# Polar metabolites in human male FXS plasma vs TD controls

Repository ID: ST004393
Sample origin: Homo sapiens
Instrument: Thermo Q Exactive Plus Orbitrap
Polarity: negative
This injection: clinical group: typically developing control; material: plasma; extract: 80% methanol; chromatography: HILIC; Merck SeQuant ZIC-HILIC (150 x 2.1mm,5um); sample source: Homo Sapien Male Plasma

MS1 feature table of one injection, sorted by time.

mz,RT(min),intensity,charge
84.942,11.32,6.9e4,-
258.992,11.33,5.4e5,-
172.964,11.35,9.4e4,-
191.028,11.35,8.2e4,-
179.034,11.35,7.4e4,-
228.915,11.35,6.8e4,-
172.949,11.39,1.1e5,-
94.003,11.42,2.8e5,-
152.045,11.42,2.8e5,-
147.029,11.42,2.2e5,-
137.046,11.42,1.4e5,-
104.024,11.42,1.3e5,-
177.041,11.42,1.3e5,-
176.082,11.42,1.2e5,-
79.029,11.42,1.1e5,-
115.014,11.42,1.1e5,-
244.084,11.42,1.1e5,-
227.105,11.42,1.0e5,-
218.068,11.42,8.6e4,-
137.054,11.42,8.2e4,-
220.083,11.42,8.0e4,-
267.100,11.42,7.6e4,-
154.998,11.42,7.5e4,-
227.068,11.42,6.7e4,-
226.109,11.42,6.6e4,-
172.950,11.44,1.1e5,-
108.032,11.44,7.4e4,-
124.006,11.44,7.4e4,-
132.038,11.44,7.1e4,-
131.035,11.49,8.4e5,-
305.048,11.49,1.6e5,-
172.965,11.49,9.3e4,-
94.976,11.51,1.9e5,-
117.045,11.54,9.6e4,-
214.073,11.56,2.5e5,-
228.089,11.56,2.0e5,-
183.067,11.56,1.8e5,-
200.094,11.56,1.8e5,-
212.094,11.56,1.6e5,-
243.100,11.56,1.4e5,-
211.073,11.56,1.3e5,-
199.073,11.56,1.3e5,-
172.051,11.56,1.2e5,-
213.078,11.56,1.2e5,-
229.084,11.56,1.1e5,-
212.057,11.56,9.8e4,-
188.093,11.56,9.8e4,-
219.088,11.56,9.4e4,-
253.084,11.56,9.2e4,-
207.088,11.56,8.6e4,-
115.029,11.56,8.5e4,-
192.077,11.56,7.9e4,-
158.054,11.56,7.8e4,-
187.073,11.56,7.8e4,-
201.089,11.56,7.5e4,-
149.054,11.56,7.3e4,-
271.095,11.56,6.7e4,-
154.061,11.59,1.2e5,-
170.081,11.59,6.8e4,-
115.050,11.59,6.7e4,-
117.055,11.61,7.4e4,-
172.949,11.64,1.0e5,-
160.051,11.66,3.9e5,-
94.991,11.66,3.1e5,-
188.057,11.66,2.3e5,-
210.078,11.66,2.2e5,-
196.062,11.66,1.9e5,-
178.061,11.66,1.9e5,-
161.082,11.66,1.7e5,-
149.035,11.66,1.2e5,-
185.046,11.66,1.2e5,-
170.046,11.66,1.1e5,-
84.019,11.66,8.8e4,-
269.116,11.66,7.1e4,-
95.060,11.66,6.7e4,-
120.056,11.68,8.1e5,-
130.040,11.68,7.9e5,1
90.008,11.68,7.8e5,-
171.067,11.68,7.8e5,-
159.067,11.68,7.4e5,-
105.045,11.68,7.4e5,-
108.019,11.68,6.8e5,-
175.062,11.68,6.6e5,-
93.008,11.68,6.2e5,-
150.066,11.68,5.8e5,-
124.050,11.68,5.7e5,-
147.067,11.68,5.5e5,-
186.078,11.68,5.4e5,-
82.040,11.68,4.7e5,-
189.077,11.68,4.6e5,-
149.046,11.68,4.6e5,-
162.066,11.68,4.6e5,-
172.062,11.68,4.5e5,-
110.035,11.68,4.3e5,-
187.062,11.68,4.3e5,-
95.024,11.68,4.2e5,-
144.056,11.68,3.8e5,-
202.073,11.68,3.7e5,-
146.035,11.68,3.6e5,-
173.046,11.68,3.6e5,-
177.077,11.68,3.5e5,-
146.071,11.68,3.3e5,-
164.046,11.68,3.3e5,-
198.078,11.68,3.2e5,-
116.024,11.68,2.9e5,-
190.073,11.68,2.9e5,-
173.082,11.68,2.9e5,-
150.030,11.68,2.6e5,-
158.046,11.68,2.6e5,-
184.062,11.68,2.5e5,-
201.078,11.68,2.5e5,-
135.030,11.68,2.4e5,-
138.066,11.68,2.4e5,-
120.019,11.68,2.3e5,-
166.061,11.68,2.2e5,-
213.089,11.68,2.2e5,-
123.019,11.68,2.2e5,-
191.057,11.68,2.0e5,-
225.089,11.68,2.0e5,-
174.066,11.68,2.0e5,-
134.071,11.68,2.0e5,-
200.057,11.68,1.9e5,-
108.055,11.68,1.9e5,-
185.082,11.68,1.9e5,-
89.013,11.68,1.8e5,-
205.073,11.68,1.8e5,-
156.056,11.68,1.8e5,-
119.060,11.68,1.8e5,-
138.030,11.68,1.7e5,-
135.067,11.68,1.7e5,-
160.062,11.68,1.7e5,-
140.045,11.68,1.6e5,-
96.055,11.68,1.6e5,-
151.061,11.68,1.5e5,-
176.046,11.68,1.5e5,-
135.019,11.68,1.5e5,-
158.035,11.68,1.5e5,-
76.003,11.68,1.5e5,-
203.093,11.68,1.5e5,-
162.078,11.68,1.5e5,-
204.088,11.68,1.4e5,-
158.071,11.68,1.4e5,-
142.040,11.68,1.4e5,-
165.077,11.68,1.4e5,-
203.057,11.68,1.4e5,-
241.084,11.68,1.4e5,-
191.093,11.68,1.3e5,-
169.051,11.68,1.3e5,-
104.024,11.68,1.2e5,-
230.105,11.68,1.2e5,-
239.105,11.68,1.1e5,-
98.035,11.68,1.1e5,-
162.030,11.68,1.1e5,-
97.003,11.68,1.1e5,-
190.062,11.68,1.1e5,-
242.104,11.68,1.1e5,-
217.073,11.68,1.0e5,-
178.072,11.68,1.0e5,-
182.046,11.68,9.9e4,-
187.073,11.68,9.3e4,-
153.030,11.68,9.0e4,-
180.077,11.68,8.9e4,-
126.019,11.68,8.7e4,-
100.003,11.68,8.6e4,-
126.030,11.68,8.5e4,-
94.040,11.68,8.5e4,-
197.082,11.68,7.7e4,-
218.104,11.68,7.7e4,-
224.094,11.68,7.4e4,-
122.975,11.68,7.0e4,-
215.068,11.68,6.5e4,-
164.071,11.73,6.6e4,-
172.950,11.76,1.1e5,-
94.976,11.78,1.9e5,-
240.871,11.83,4.8e5,-
238.870,11.83,3.8e5,-
237.871,11.83,3.2e5,-
234.872,11.83,3.1e5,-
94.991,11.83,3.0e5,-
242.873,11.83,2.2e5,-
318.848,11.83,1.4e5,-
172.969,11.83,1.3e5,-
316.848,11.83,9.8e4,-
315.849,11.83,8.7e4,-
312.850,11.83,7.5e4,-
317.849,11.83,7.1e4,-
133.051,11.85,8.1e5,-
236.870,11.85,2.1e5,-
239.871,11.85,1.9e5,-
148.062,11.85,1.8e5,-
257.116,11.85,8.9e4,-
223.073,11.85,8.5e4,-
158.054,11.85,8.1e4,-
231.088,11.85,6.6e4,-
333.080,11.88,8.5e4,-
172.949,11.90,1.1e5,-
118.050,11.90,6.9e4,-
159.113,11.92,6.8e5,1
94.976,11.92,1.7e5,-
103.002,11.92,8.6e4,-
